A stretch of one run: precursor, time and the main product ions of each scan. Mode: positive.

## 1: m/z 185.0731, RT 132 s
ProductMz | 95.054 | 125.062 | 132.963 | 148.973 | 153.056 | 162.005 | 167.068 | 170.051 | 185.076
Height | 67 | 378 | 337 | 107 | 326 | 333 | 330 | 230 | 1000

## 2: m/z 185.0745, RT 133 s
ProductMz | 121.099 | 133.976 | 142.981 | 144.000 | 149.022 | 153.061 | 165.948 | 166.983 | 172.966
Height | 685 | 761 | 418 | 527 | 452 | 1000 | 390 | 966 | 514

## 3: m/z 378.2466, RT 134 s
ProductMz | 176.911 | 181.052 | 181.121 | 199.133 | 200.137 | 213.126 | 259.155 | 260.828 | 291.018 | 316.207 | 318.043 | 318.226 | 319.231 | 322.901 | 326.183 | 335.882 | 359.211
Height | 22 | 34 | 43 | 646 | 21 | 23 | 29 | 38 | 32 | 21 | 28 | 1000 | 139 | 27 | 25 | 44 | 34

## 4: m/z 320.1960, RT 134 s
ProductMz | 91.041 | 183.108 | 199.126 | 201.111 | 202.112 | 202.138 | 210.076 | 214.922 | 221.926 | 228.090 | 230.928 | 232.974 | 248.059 | 265.082 | 276.953 | 277.084 | 291.072 | 303.189 | 318.205
Height | 86 | 86 | 22 | 1000 | 139 | 61 | 80 | 81 | 60 | 45 | 84 | 88 | 41 | 58 | 83 | 77 | 60 | 39 | 81

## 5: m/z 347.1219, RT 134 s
ProductMz | 153.052 | 154.061 | 170.054 | 185.080 | 186.085 | 198.951 | 201.006 | 210.081 | 218.137 | 258.068 | 261.846 | 270.850 | 276.858 | 276.900 | 284.980 | 297.962 | 312.892 | 313.105 | 327.060 | 328.904 | 344.950
Height | 76 | 88 | 53 | 1000 | 153 | 39 | 85 | 48 | 53 | 105 | 62 | 59 | 67 | 40 | 100 | 62 | 73 | 68 | 55 | 55 | 77

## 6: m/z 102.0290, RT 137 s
ProductMz | 79.016 | 79.603 | 84.958 | 88.020 | 90.529 | 90.627 | 97.527 | 99.535
Height | 406 | 44 | 1000 | 348 | 278 | 75 | 287 | 276

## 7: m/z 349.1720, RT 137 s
ProductMz | 153.056 | 185.080 | 186.080 | 187.084 | 211.023 | 211.083 | 218.962 | 234.103 | 242.917 | 247.111 | 247.851 | 253.912 | 264.093 | 266.832 | 305.089 | 308.902 | 311.144 | 327.043 | 344.044
Height | 226 | 1000 | 75 | 118 | 99 | 133 | 96 | 52 | 156 | 106 | 92 | 46 | 127 | 95 | 117 | 127 | 87 | 76 | 121

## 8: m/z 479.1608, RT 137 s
ProductMz | 97.030 | 115.032 | 133.048 | 151.076 | 163.075 | 167.072 | 182.056 | 183.066 | 185.043 | 185.080 | 191.011 | 194.058 | 195.112 | 197.081 | 209.081 | 214.018 | 220.070 | 221.082 | 222.086 | 227.092 | 228.099 | 251.093 | 252.107 | 263.089 | 269.097 | 281.098 | 282.105 | 294.102 | 301.121 | 311.112 | 317.120 | 330.136 | 347.133 | 403.944 | 417.031 | 462.852
Height | 219 | 137 | 216 | 124 | 154 | 175 | 133 | 128 | 121 | 593 | 166 | 304 | 115 | 371 | 1000 | 175 | 151 | 208 | 137 | 911 | 219 | 245 | 157 | 163 | 137 | 805 | 212 | 133 | 146 | 196 | 235 | 127 | 141 | 163 | 147 | 118

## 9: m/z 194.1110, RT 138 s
ProductMz | 156.960 | 174.972 | 175.975 | 176.941 | 176.981 | 177.030 | 180.078
Height | 151 | 290 | 220 | 307 | 1000 | 246 | 212

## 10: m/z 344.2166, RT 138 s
ProductMz | 107.070 | 133.085 | 134.086 | 164.077 | 169.093 | 170.990 | 177.073 | 177.114 | 221.135 | 221.938 | 222.028 | 235.892 | 240.146 | 268.127 | 283.134 | 283.168 | 285.076 | 290.888 | 291.901 | 311.126 | 312.823 | 320.185 | 327.202 | 327.253 | 328.210 | 329.900
Height | 32 | 60 | 20 | 37 | 21 | 28 | 32 | 81 | 42 | 49 | 32 | 28 | 20 | 28 | 26 | 25 | 24 | 26 | 32 | 29 | 21 | 21 | 1000 | 29 | 186 | 32

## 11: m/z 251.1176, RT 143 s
ProductMz | 100.986 | 101.058 | 124.990 | 127.007 | 176.997 | 187.115 | 194.949 | 196.004 | 198.929 | 213.918 | 214.091 | 216.963 | 232.930 | 234.950 | 235.105 | 235.956 | 243.148 | 251.121
Height | 86 | 129 | 23 | 34 | 89 | 105 | 90 | 104 | 141 | 86 | 134 | 161 | 64 | 949 | 126 | 38 | 123 | 1000

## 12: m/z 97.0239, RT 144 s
ProductMz | 78.989
Height | 1000

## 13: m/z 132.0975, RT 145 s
ProductMz | 86.095 | 87.095 | 112.021 | 113.960 | 132.101
Height | 534 | 121 | 178 | 121 | 1000

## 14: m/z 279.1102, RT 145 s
ProductMz | 120.018 | 164.988 | 213.920 | 238.873 | 239.125 | 250.993 | 268.858 | 277.097 | 277.191 | 277.211
Height | 1000 | 672 | 863 | 545 | 591 | 836 | 164 | 600 | 845 | 963

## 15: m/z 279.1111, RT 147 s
ProductMz | 120.076 | 156.005 | 177.005 | 194.906 | 213.074 | 219.061 | 234.012 | 236.941 | 251.088 | 252.933 | 260.986 | 263.038 | 277.176
Height | 1000 | 569 | 444 | 132 | 764 | 812 | 389 | 528 | 702 | 486 | 500 | 590 | 743

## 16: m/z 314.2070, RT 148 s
ProductMz | 89.061 | 103.075 | 104.075 | 107.067 | 133.086 | 147.100 | 148.106 | 149.059 | 151.040 | 167.070 | 177.109 | 179.033 | 181.048 | 189.132 | 191.131 | 220.019 | 221.138 | 253.163 | 254.116 | 275.241 | 286.902 | 297.191 | 298.195
Height | 38 | 87 | 31 | 30 | 234 | 62 | 45 | 72 | 27 | 23 | 33 | 42 | 39 | 45 | 64 | 31 | 23 | 53 | 42 | 23 | 29 | 1000 | 245

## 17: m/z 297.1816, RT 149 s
ProductMz | 89.058 | 103.074 | 123.042 | 133.086 | 134.090 | 135.087 | 146.868 | 147.104 | 148.104 | 159.092 | 177.110 | 178.110 | 191.122 | 211.202 | 221.185 | 235.139 | 239.246 | 250.099 | 264.028 | 270.186 | 276.956 | 292.087 | 295.181
Height | 220 | 1000 | 75 | 363 | 67 | 109 | 55 | 274 | 88 | 72 | 399 | 56 | 92 | 77 | 75 | 82 | 83 | 59 | 62 | 20 | 83 | 69 | 101

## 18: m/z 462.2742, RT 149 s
ProductMz | 89.057 | 101.060 | 133.087 | 185.126 | 217.080 | 261.127 | 273.852 | 291.044 | 296.180 | 296.853 | 297.836 | 305.043 | 307.034 | 323.967 | 325.133 | 351.883 | 355.072 | 366.023 | 368.904 | 370.899 | 379.818 | 384.145 | 389.073 | 393.205 | 394.213 | 396.831 | 403.236 | 407.912 | 422.893 | 428.024 | 442.224 | 445.261 | 446.267 | 446.856 | 447.268 | 460.457
Height | 118 | 78 | 263 | 101 | 92 | 72 | 107 | 83 | 111 | 99 | 67 | 90 | 162 | 126 | 126 | 137 | 63 | 123 | 106 | 87 | 80 | 70 | 83 | 68 | 90 | 107 | 102 | 106 | 72 | 75 | 106 | 1000 | 424 | 183 | 92 | 78

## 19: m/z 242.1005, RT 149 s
ProductMz | 124.989 | 158.996 | 181.043 | 198.080 | 198.094 | 200.016 | 207.133 | 209.113 | 212.084 | 220.093 | 228.159 | 233.068
Height | 217 | 428 | 395 | 678 | 658 | 868 | 480 | 487 | 625 | 1000 | 487 | 316

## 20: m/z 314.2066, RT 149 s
ProductMz | 103.076 | 133.085 | 147.107 | 149.060 | 177.112 | 181.050 | 191.127 | 215.019 | 231.005 | 250.993 | 258.898 | 260.023 | 268.193 | 286.897 | 294.939 | 297.191 | 298.189 | 299.202
Height | 125 | 112 | 85 | 23 | 55 | 28 | 75 | 43 | 21 | 33 | 34 | 22 | 43 | 23 | 28 | 1000 | 230 | 29

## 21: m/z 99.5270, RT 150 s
ProductMz | 89.979
Height | 1000

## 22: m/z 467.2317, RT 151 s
ProductMz | 151.038 | 156.077 | 187.021 | 187.106 | 207.061 | 278.040 | 314.849 | 333.002 | 336.875 | 367.080 | 374.816 | 381.163 | 388.988 | 389.888 | 394.352 | 399.362 | 401.130 | 413.251 | 423.203 | 425.110 | 428.847 | 446.875 | 448.858 | 449.168 | 452.794 | 464.230 | 464.876
Height | 648 | 384 | 568 | 688 | 616 | 640 | 608 | 488 | 560 | 656 | 544 | 480 | 336 | 400 | 800 | 720 | 720 | 240 | 720 | 368 | 448 | 416 | 688 | 296 | 160 | 512 | 1000

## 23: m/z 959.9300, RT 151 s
ProductMz | 143.070 | 231.028 | 311.062 | 353.019 | 409.100 | 442.864 | 510.585 | 523.938 | 552.268 | 580.198 | 621.112 | 687.008 | 710.219 | 791.240 | 793.228 | 845.590 | 873.491 | 878.119 | 880.648 | 907.117 | 922.003 | 945.823 | 957.370 | 957.992
Height | 155 | 888 | 509 | 379 | 647 | 224 | 103 | 750 | 440 | 681 | 155 | 698 | 345 | 95 | 259 | 1000 | 500 | 836 | 578 | 302 | 147 | 285 | 612 | 526

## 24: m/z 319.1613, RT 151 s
ProductMz | 123.044 | 137.059 | 167.007 | 181.050 | 183.061 | 201.002 | 232.924 | 243.082 | 249.144 | 253.103 | 253.124 | 282.000 | 291.897 | 300.177 | 317.201
Height | 905 | 895 | 190 | 821 | 610 | 621 | 1000 | 705 | 590 | 737 | 484 | 968 | 642 | 663 | 811

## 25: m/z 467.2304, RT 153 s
ProductMz | 153.130 | 165.056 | 174.096 | 176.038 | 184.168 | 221.055 | 256.024 | 308.886 | 309.028 | 325.123 | 328.163 | 332.858 | 337.336 | 345.026 | 353.813 | 368.881 | 370.879 | 370.946 | 371.036 | 376.236 | 386.840 | 428.859 | 430.846 | 432.842 | 449.249 | 464.866 | 465.181
Height | 833 | 772 | 526 | 781 | 895 | 140 | 1000 | 210 | 719 | 474 | 158 | 544 | 728 | 921 | 316 | 298 | 175 | 544 | 430 | 158 | 693 | 500 | 500 | 456 | 368 | 456 | 623

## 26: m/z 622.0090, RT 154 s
ProductMz | 177.982 | 219.977 | 227.933 | 232.935 | 261.103 | 267.154 | 268.984 | 274.936 | 287.948 | 290.921 | 309.166 | 309.955 | 310.920 | 324.834 | 331.979 | 332.946 | 336.957 | 351.971 | 353.965 | 367.104 | 369.177 | 391.983 | 393.974 | 425.115 | 426.911 | 433.044 | 455.999 | 464.039 | 466.861 | 477.991 | 480.702 | 483.975 | 499.152 | 524.948 | 540.001 | 558.008
Height | 186 | 184 | 163 | 154 | 211 | 152 | 140 | 216 | 190 | 156 | 140 | 146 | 163 | 188 | 216 | 195 | 163 | 182 | 152 | 171 | 163 | 218 | 554 | 154 | 190 | 188 | 239 | 148 | 150 | 144 | 195 | 216 | 205 | 152 | 1000 | 296

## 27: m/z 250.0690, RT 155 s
ProductMz | 87.044 | 97.031 | 107.047 | 115.039 | 116.042 | 124.989 | 138.987 | 151.100 | 158.996 | 173.014 | 177.098 | 182.993 | 184.054 | 184.152 | 186.853 | 189.004 | 189.159 | 193.060 | 195.150 | 199.064 | 201.004 | 202.070 | 203.039 | 205.061 | 207.054 | 207.998 | 219.015 | 219.152 | 221.046 | 222.046 | 223.067 | 232.029 | 237.025 | 238.031 | 241.074 | 242.087
Height | 91 | 216 | 907 | 194 | 93 | 84 | 118 | 74 | 106 | 67 | 72 | 160 | 636 | 232 | 122 | 250 | 79 | 1000 | 179 | 152 | 292 | 183 | 92 | 122 | 92 | 78 | 411 | 48 | 117 | 88 | 91 | 76 | 314 | 78 | 132 | 112

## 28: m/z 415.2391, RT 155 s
ProductMz | 89.059 | 100.986 | 107.070 | 115.034 | 123.115 | 133.086 | 177.114 | 177.146 | 178.113 | 179.125 | 195.121 | 216.125 | 221.135 | 221.164 | 223.151 | 250.079 | 277.066 | 291.044 | 291.145 | 296.844 | 316.915 | 327.204 | 328.214 | 334.859 | 347.391 | 370.208 | 371.223 | 371.330 | 371.737 | 372.243 | 375.941 | 383.184 | 397.875 | 400.161 | 412.709 | 413.265
Height | 767 | 120 | 75 | 88 | 185 | 1000 | 417 | 154 | 169 | 158 | 114 | 137 | 185 | 195 | 130 | 185 | 81 | 39 | 124 | 102 | 95 | 75 | 114 | 118 | 36 | 62 | 347 | 46 | 35 | 91 | 50 | 117 | 101 | 114 | 74 | 153

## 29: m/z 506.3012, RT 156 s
ProductMz | 133.081 | 137.063 | 189.111 | 195.115 | 221.138 | 237.052 | 241.078 | 250.056 | 266.052 | 268.878 | 269.034 | 274.858 | 279.026 | 309.031 | 348.989 | 351.710 | 359.152 | 377.857 | 383.232 | 414.019 | 420.508 | 437.244 | 437.281 | 445.122 | 447.138 | 448.910 | 452.945 | 462.261 | 465.151 | 467.305 | 485.141 | 489.283 | 490.296 | 498.493 | 498.926 | 499.000
Height | 219 | 115 | 66 | 129 | 60 | 117 | 129 | 42 | 138 | 61 | 135 | 78 | 82 | 91 | 111 | 137 | 53 | 130 | 149 | 54 | 90 | 64 | 96 | 93 | 129 | 59 | 119 | 76 | 97 | 90 | 50 | 1000 | 238 | 159 | 71 | 112

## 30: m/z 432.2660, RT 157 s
ProductMz | 89.057 | 102.094 | 115.039 | 133.083 | 166.059 | 177.109 | 189.947 | 202.107 | 221.135 | 228.071 | 311.165 | 315.846 | 323.828 | 327.195 | 334.380 | 337.217 | 344.089 | 347.200 | 350.876 | 359.051 | 363.193 | 364.014 | 368.863 | 375.131 | 391.343 | 403.470 | 404.377 | 415.253 | 416.201 | 416.255 | 416.681 | 430.216
Height | 122 | 149 | 147 | 217 | 140 | 334 | 41 | 84 | 182 | 140 | 84 | 43 | 64 | 67 | 96 | 79 | 54 | 67 | 88 | 48 | 111 | 92 | 94 | 122 | 79 | 25 | 114 | 1000 | 85 | 94 | 24 | 69

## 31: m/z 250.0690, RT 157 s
ProductMz | 83.082 | 90.052 | 115.035 | 131.065 | 158.992 | 161.038 | 165.955 | 171.052 | 184.987 | 191.106 | 203.034 | 203.057 | 205.932 | 213.103 | 221.052 | 229.844 | 230.961 | 231.123 | 231.923 | 233.986 | 246.953
Height | 500 | 539 | 476 | 397 | 603 | 358 | 88 | 480 | 510 | 1000 | 235 | 279 | 294 | 260 | 279 | 98 | 265 | 274 | 274 | 417 | 319

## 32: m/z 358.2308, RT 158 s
ProductMz | 89.059 | 103.075 | 133.085 | 134.088 | 147.101 | 177.111 | 191.123 | 253.166 | 297.193 | 341.216 | 342.218
Height | 35 | 142 | 83 | 24 | 60 | 81 | 20 | 22 | 22 | 1000 | 143

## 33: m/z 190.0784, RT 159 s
ProductMz | 116.933 | 152.955 | 173.992 | 190.082
Height | 186 | 175 | 247 | 1000

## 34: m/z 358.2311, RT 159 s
ProductMz | 89.055 | 103.073 | 133.085 | 147.103 | 150.048 | 177.111 | 181.058 | 191.126 | 193.083 | 195.031 | 211.899 | 214.933 | 218.896 | 235.137 | 241.151 | 247.054 | 283.173 | 295.203 | 305.092 | 308.968 | 315.010 | 328.182 | 331.224 | 332.220 | 341.218 | 341.278 | 342.218 | 343.208 | 352.222 | 356.368
Height | 28 | 181 | 108 | 87 | 36 | 149 | 39 | 32 | 35 | 38 | 34 | 21 | 32 | 31 | 30 | 32 | 29 | 22 | 39 | 35 | 71 | 36 | 26 | 43 | 1000 | 40 | 152 | 47 | 24 | 21

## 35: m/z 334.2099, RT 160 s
ProductMz | 109.111 | 137.061 | 149.070 | 199.132 | 201.121 | 208.030 | 215.122 | 216.134 | 216.160 | 217.139 | 219.140 | 220.855 | 235.095 | 249.055 | 253.088 | 257.035 | 257.103 | 262.882 | 272.889 | 281.106 | 281.948 | 288.045 | 299.147 | 304.200 | 311.071 | 314.082 | 317.050 | 332.210 | 332.282
Height | 163 | 157 | 152 | 1000 | 104 | 121 | 537 | 330 | 168 | 700 | 109 | 99 | 126 | 123 | 32 | 88 | 143 | 162 | 126 | 116 | 145 | 123 | 138 | 69 | 76 | 153 | 123 | 77 | 24

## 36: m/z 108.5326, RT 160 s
ProductMz | 99.529 | 106.441
Height | 1000 | 83

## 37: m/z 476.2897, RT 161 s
ProductMz | 89.060 | 131.067 | 133.085 | 134.091 | 175.093 | 177.111 | 184.970 | 195.089 | 195.125 | 216.122 | 218.997 | 221.134 | 223.145 | 243.855 | 258.069 | 264.016 | 265.172 | 283.184 | 285.177 | 309.196 | 327.090 | 327.210 | 329.070 | 356.870 | 388.883 | 391.130 | 397.242 | 415.273 | 417.144 | 438.225 | 450.331 | 459.283 | 460.285 | 461.276 | 462.289 | 474.246
Height | 24 | 24 | 200 | 22 | 29 | 95 | 31 | 44 | 28 | 58 | 27 | 62 | 25 | 30 | 50 | 24 | 30 | 44 | 27 | 21 | 28 | 35 | 26 | 23 | 32 | 36 | 24 | 49 | 22 | 22 | 34 | 1000 | 242 | 34 | 24 | 39

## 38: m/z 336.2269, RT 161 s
ProductMz | 117.069 | 127.034 | 156.071 | 174.931 | 181.044 | 183.061 | 195.056 | 199.135 | 199.203 | 199.886 | 200.136 | 201.138 | 201.837 | 216.161 | 216.938 | 217.144 | 247.053 | 255.884 | 267.995 | 281.997 | 289.088 | 299.068 | 305.930 | 313.922 | 319.998
Height | 139 | 115 | 113 | 31 | 146 | 80 | 101 | 1000 | 65 | 55 | 122 | 123 | 92 | 139 | 104 | 844 | 116 | 111 | 98 | 116 | 137 | 156 | 236 | 98 | 142

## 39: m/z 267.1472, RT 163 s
ProductMz | 131.084 | 157.062 | 159.079 | 187.076 | 188.081 | 189.093 | 199.077 | 203.067 | 204.075 | 216.078 | 231.102 | 249.113 | 250.115
Height | 21 | 25 | 37 | 97 | 46 | 60 | 24 | 39 | 69 | 22 | 35 | 1000 | 226

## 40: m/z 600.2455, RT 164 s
ProductMz | 173.050 | 181.060 | 187.073 | 219.105 | 233.114 | 234.094 | 237.109 | 247.064 | 249.111 | 250.115 | 251.126 | 252.137 | 254.079 | 267.122 | 268.134 | 329.104 | 442.090 | 444.115 | 459.133 | 460.144 | 462.109 | 478.140 | 480.135 | 495.159 | 496.171 | 519.165 | 521.171
Height | 21 | 22 | 24 | 33 | 47 | 23 | 24 | 26 | 1000 | 143 | 64 | 22 | 27 | 353 | 24 | 36 | 27 | 21 | 22 | 20 | 28 | 29 | 21 | 57 | 23 | 21 | 42

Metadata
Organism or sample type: Homo sapiens
Instrument: maXis
Preparation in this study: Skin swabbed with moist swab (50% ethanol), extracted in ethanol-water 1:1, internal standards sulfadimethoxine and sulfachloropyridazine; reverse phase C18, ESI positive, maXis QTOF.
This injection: extract: ethanol-water 1:1; material: facial skin swab; method: C18 reverse phase, ESI positive, maXis; clinical group: healthy
Project: Shiseido skin samples
Repository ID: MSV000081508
